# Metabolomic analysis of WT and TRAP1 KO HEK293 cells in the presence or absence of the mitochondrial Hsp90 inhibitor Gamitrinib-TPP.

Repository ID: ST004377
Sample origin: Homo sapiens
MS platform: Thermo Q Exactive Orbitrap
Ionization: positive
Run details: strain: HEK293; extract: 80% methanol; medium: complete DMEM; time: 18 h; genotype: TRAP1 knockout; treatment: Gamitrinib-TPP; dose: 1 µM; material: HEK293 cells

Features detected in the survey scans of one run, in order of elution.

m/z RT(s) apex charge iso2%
181.047 382 2.8e4 - -
286.996 382 1.7e4 - -
390.348 382 1.6e4 - -
233.113 384 4.4e4 - -
152.071 384 4.4e4 - -
607.770 384 1.7e4 - -
250.949 384 1.7e4 - -
164.143 384 1.6e4 - -
288.030 384 1.5e4 - -
218.156 385 3.9e4 - -
304.008 385 3.0e4 - -
223.008 385 2.1e4 - -
150.128 385 1.8e4 - -
204.994 385 1.7e4 - -
229.962 385 1.6e4 - -
443.898 385 1.6e4 - -
234.918 386 3.8e4 - -
218.162 386 2.0e4 - -
189.123 386 1.8e4 - -
263.031 386 1.5e4 - -
321.913 388 3.1e4 - -
444.894 388 2.8e4 - -
607.268 388 2.0e4 - -
271.075 388 1.7e4 - -
146.118 389 5.2e4 - -
215.139 389 2.7e4 - -
344.892 389 1.9e4 - -
159.028 389 1.8e4 - -
199.001 390 5.2e4 - -
241.155 390 4.2e4 - -
200.034 390 4.0e4 - -
225.034 392 3.4e4 - -
179.994 392 3.1e4 - -
338.884 392 2.9e4 - -
225.083 392 2.5e4 - -
278.903 392 2.2e4 - -
296.918 392 1.7e4 - -
249.001 392 1.7e4 - -
144.927 393 2.0e5 - -
168.946 393 9.7e4 - -
